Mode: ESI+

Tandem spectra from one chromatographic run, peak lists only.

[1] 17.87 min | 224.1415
strong (>30%): 91.054 93.068 121.064 165.056
medium (5-30%): 77.044 79.051 82.083 89.944 90.052 92.062 93.077 93.085 94.043 103.055 131.969 136.954 149.035 150.023 155.976 157.899 165.032 166.065 169.032 181.948 187.967 192.940 196.971 205.108

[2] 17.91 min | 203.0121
strong (>30%): 90.947 113.963 131.974 136.957
medium (5-30%): 72.945 100.969 105.936 114.997 116.949 118.943 124.952 130.964 132.975 141.957 148.971 148.990 150.960 150.990 153.956 153.981 154.959 159.971 161.107 165.067 166.963 167.111 169.977 180.979

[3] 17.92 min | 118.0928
strong (>30%): 118.095
medium (5-30%): 96.008 97.965 110.999 111.982 113.960 114.044

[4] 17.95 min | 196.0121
strong (>30%): 135.044 136.050
medium (5-30%): 91.044 109.902 120.914 135.954 136.932 138.065 138.868 140.952 141.956 155.970 173.026 177.958 189.981 194.141

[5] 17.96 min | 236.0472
strong (>30%): 106.991 125.003 175.018 176.985 194.996 195.017
medium (5-30%): 78.998 89.939 116.946 118.943 125.012 125.974 130.978 134.969 135.950 135.970 146.990 147.019 148.987 158.977 174.000 175.038 177.997 179.108 180.936 191.969 193.030 219.046

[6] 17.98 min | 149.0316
strong (>30%): 105.070 106.071 107.950 116.994 117.143 121.023 121.032
medium (5-30%): 116.016 143.182

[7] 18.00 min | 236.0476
strong (>30%): 117.957 152.997 158.974 176.985 176.994 193.031
medium (5-30%): 90.948 99.082 106.991 114.986 118.084 134.984 135.973 136.954 146.015 147.981 148.990 149.989 150.958 153.954 162.968 164.985 167.969 184.994 194.991 199.992 203.943 212.971

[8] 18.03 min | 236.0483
strong (>30%): 176.987
medium (5-30%): 87.041 88.971 89.941 114.983 121.067 123.026 125.006 135.947 135.970 136.952 147.977 148.985 151.007 151.962 153.962 158.978 159.985 168.935 168.975 175.022 176.007 178.985 193.044 194.997 195.046 211.940 218.016

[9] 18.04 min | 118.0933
strong (>30%): 72.940 80.946 88.930 95.876 98.983 103.134 113.005 113.959 113.969 114.045

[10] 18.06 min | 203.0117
strong (>30%): 113.967 118.945 136.955
medium (5-30%): 72.937 83.931 84.962 100.969 105.073 118.966 130.978 132.981 135.972 136.988 138.958 141.959 148.965 148.977 148.995 151.007 154.970 156.979 160.969 166.999 177.991 179.918 180.977 192.048 199.030

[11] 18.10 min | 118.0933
strong (>30%): 72.941 99.947 103.060 108.010 108.043 111.985 113.965 115.010

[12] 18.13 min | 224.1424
strong (>30%): 93.072 121.063 165.055
medium (5-30%): 79.053 84.043 84.959 89.040 91.050 91.058 95.049 95.059 104.058 116.986 121.072 122.068 123.070 135.945 153.027 159.978 163.046 163.829 166.070 172.976 178.126 178.962 182.082 183.957 198.967

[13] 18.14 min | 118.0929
strong (>30%): 78.913 88.935 96.011 96.972 99.955 102.057 105.040 105.142 113.962 114.101 114.966
medium (5-30%): 86.105

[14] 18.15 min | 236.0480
strong (>30%): 106.994 125.004 153.000 175.017 176.986
medium (5-30%): 79.005 116.989 130.946 132.993 135.943 135.971 135.992 136.977 136.990 148.990 153.955 154.964 155.006 158.973 166.038 173.024 174.990 176.999 190.090 193.025 202.939 204.009 232.027

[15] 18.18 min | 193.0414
strong (>30%): 107.050 135.043
medium (5-30%): 93.945 95.052 115.142 123.965 133.076 135.058 157.064 158.973 164.001 165.034 169.987 175.977

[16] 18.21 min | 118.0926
strong (>30%): 87.002 90.904 105.035 107.026 111.980 113.965
medium (5-30%): 102.967

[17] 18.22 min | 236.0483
strong (>30%): 106.992 125.004 152.998 176.986 194.997
medium (5-30%): 97.008 101.952 108.964 113.967 135.977 144.953 147.019 147.030 147.984 148.018 148.990 153.958 159.061 159.966 160.986 162.004 165.030 170.071 174.012 175.022 180.985 193.028 212.982

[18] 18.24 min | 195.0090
strong (>30%): 135.045
medium (5-30%): 107.054 114.946 127.968 130.978 138.077 141.976 152.936 170.135 177.065
weak (<5%): 101.989 105.873 140.022 155.875

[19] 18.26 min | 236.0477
strong (>30%): 100.966 106.995 125.005 158.975 175.022 176.984 193.027
medium (5-30%): 102.945 117.961 125.015 130.979 131.976 134.972 140.022 145.941 152.996 163.976 175.936 177.003 178.987 180.010 186.938 193.891 194.032 195.021 197.031 212.871 225.884

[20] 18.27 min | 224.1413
strong (>30%): 91.054 93.070 165.055
medium (5-30%): 77.040 79.062 91.065 93.080 103.054 107.045 119.054 120.054 121.067 126.135 137.961 139.009 152.932 156.969 160.996 165.069 166.951 170.986 171.981 187.977 195.095 197.900 200.023 214.928 222.113

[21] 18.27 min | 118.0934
strong (>30%): 76.908 87.001 90.947 92.049 96.006 96.035 103.980 105.901 111.987 113.964 114.045 115.032

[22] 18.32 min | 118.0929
strong (>30%): 95.006 111.974 113.972

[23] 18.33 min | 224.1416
strong (>30%): 79.054 91.057 93.069 165.053 165.069
medium (5-30%): 84.959 90.907 91.068 94.072 97.026 102.047 103.052 119.049 120.978 121.066 121.079 122.036 132.956 135.043 137.975 155.970 161.965 165.132 175.975 178.128 198.957 207.139 219.874

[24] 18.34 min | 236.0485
strong (>30%): 125.003 176.988
medium (5-30%): 100.971 106.996 117.971 130.009 131.975 133.071 134.985 136.955 141.069 151.003 153.958 159.904 161.986 165.040 167.058 173.982 175.024 177.006 178.995 180.979 188.927 192.978 193.031 195.001 195.016 195.042

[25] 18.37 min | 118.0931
strong (>30%): 96.033 96.978 108.085 115.978
medium (5-30%): 73.039 104.018

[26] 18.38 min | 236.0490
strong (>30%): 106.993 125.003 176.987
medium (5-30%): 90.948 107.086 112.943 117.961 120.025 124.926 126.969 134.974 135.943 151.940 153.000 158.957 158.976 159.976 162.972 175.021 177.002 177.018 177.979 179.995 188.923 193.029 194.947 195.008 195.995

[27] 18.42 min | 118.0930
strong (>30%): 72.937 99.947 105.037 106.944 113.960 118.096
medium (5-30%): 89.936 94.861 94.967 110.075

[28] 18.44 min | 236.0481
strong (>30%): 176.984
medium (5-30%): 83.051 86.952 100.971 106.993 113.109 125.003 134.981 135.967 136.950 141.972 143.015 148.988 152.996 153.984 158.973 165.037 167.048 167.967 172.986 172.998 175.023 175.993 177.001 178.998 183.998 193.027 196.003

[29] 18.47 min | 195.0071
strong (>30%): 94.915 96.096 107.056 117.938 118.965 135.045 138.064
medium (5-30%): 109.058 113.923 127.926 134.097 149.985 162.981 173.974 186.789 188.984

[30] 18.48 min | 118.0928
strong (>30%): 110.019 111.981
medium (5-30%): 80.964 99.949

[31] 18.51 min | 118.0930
strong (>30%): 88.006 97.007 105.038 113.964

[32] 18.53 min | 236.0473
strong (>30%): 125.002 175.023 176.983 193.033
medium (5-30%): 100.966 102.951 105.971 106.994 107.048 134.987 135.949 136.953 144.961 153.000 158.990 161.980 163.984 165.995 172.021 177.016 177.998 178.975 179.099 186.936 189.011 194.997 195.040 219.066

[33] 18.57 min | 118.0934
strong (>30%): 72.948 96.008 105.037 113.967
medium (5-30%): 105.929

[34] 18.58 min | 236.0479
strong (>30%): 106.992 125.003 152.998 158.975 176.986 193.035
medium (5-30%): 88.930 100.969 107.951 116.966 118.086 120.958 126.969 131.973 135.967 139.061 146.045 146.995 149.985 159.005 159.953 159.982 165.036 170.954 175.017 193.022 195.001 205.016

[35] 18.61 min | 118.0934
strong (>30%): 90.945 94.958 102.052 113.964 115.014
medium (5-30%): 84.000

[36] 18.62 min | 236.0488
strong (>30%): 106.992 125.001 135.968 152.998 176.985 176.995 193.027
medium (5-30%): 79.005 88.956 90.947 97.008 117.956 120.079 123.942 130.978 132.990 136.953 146.091 153.967 158.975 158.994 165.040 177.012 177.053 177.958 178.999 179.873 195.994

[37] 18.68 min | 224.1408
strong (>30%): 91.054 93.070 121.066 165.056
medium (5-30%): 91.064 92.061 93.942 94.072 103.055 104.060 105.043 118.981 120.058 121.089 122.033 122.071 122.978 124.931 133.987 134.005 135.027 147.121 155.953 165.101 166.056 175.030 178.119 192.101

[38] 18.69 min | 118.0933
strong (>30%): 102.052 114.145 116.067
medium (5-30%): 84.088

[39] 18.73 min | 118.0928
strong (>30%): 83.942 89.047 94.943 105.052 107.020 116.070
medium (5-30%): 96.102

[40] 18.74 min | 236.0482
strong (>30%): 125.002 176.984
medium (5-30%): 79.007 93.071 106.989 114.987 114.999 116.962 117.993 131.049 131.980 134.981 135.975 136.954 136.973 152.972 153.002 155.955 158.976 162.980 163.034 173.958 174.987 175.038 175.977 185.034 193.029 208.001

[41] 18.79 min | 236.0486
strong (>30%): 125.002 152.997 159.980 175.018 176.986 193.028
medium (5-30%): 72.936 78.995 106.991 107.004 118.939 133.950 136.954 142.069 147.951 149.005 150.973 158.971 165.958 167.973 177.981 178.052 194.017 194.999 200.142 215.944 218.159 224.004

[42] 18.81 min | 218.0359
strong (>30%): 90.947 136.954 148.992 158.973 162.970 176.984
medium (5-30%): 87.946 100.969 114.986 116.972 118.942 118.981 130.980 131.975 131.983 132.994 133.012 133.996 134.978 141.957 147.979 153.958 154.964 154.972 159.976 160.980 165.989 195.025

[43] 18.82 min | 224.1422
strong (>30%): 91.056 93.069 119.048 121.065 165.055
medium (5-30%): 89.040 91.047 102.973 103.052 105.033 108.959 116.986 121.027 121.077 122.031 134.101 135.968 155.063 156.998 159.968 165.087 176.977 184.967 193.018 206.931 207.105 208.883 216.955

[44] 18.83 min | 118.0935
strong (>30%): 90.948 101.134 113.008
medium (5-30%): 75.919

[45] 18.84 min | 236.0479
strong (>30%): 106.993 125.004 176.985
medium (5-30%): 89.944 97.029 102.949 107.005 107.948 117.961 129.997 135.979 136.957 143.014 148.010 153.008 153.952 159.144 166.979 175.014 175.022 178.999 183.963 193.030 194.999 201.007 207.992 214.935 219.030

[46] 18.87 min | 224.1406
strong (>30%): 91.052 93.069 165.055
medium (5-30%): 78.052 78.999 81.059 92.057 94.043 94.071 103.054 119.049 119.063 120.054 121.065 138.984 139.076 146.137 146.967 148.945 149.023 155.972 160.071 161.105 164.965 165.016 165.075 166.056 175.026

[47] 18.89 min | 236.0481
strong (>30%): 106.993 118.945 124.996 125.005 153.958 175.015 176.981 177.000 193.028
medium (5-30%): 98.972 108.957 117.961 118.086 123.043 125.022 127.052 132.990 141.974 148.020 153.000 159.976 163.974 170.910 177.985 193.044 194.991 205.011 213.899

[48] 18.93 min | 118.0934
strong (>30%): 77.922 85.882 93.924 113.967

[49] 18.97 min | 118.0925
strong (>30%): 104.110 113.967 116.068

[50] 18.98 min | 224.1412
strong (>30%): 91.052 93.070 121.066 165.057
medium (5-30%): 77.040 90.047 91.082 92.061 94.072 119.053 120.060 122.066 125.001 134.972 147.071 149.021 161.908 163.063 165.087 166.058

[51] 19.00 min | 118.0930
strong (>30%): 89.090 100.036 105.038 115.007
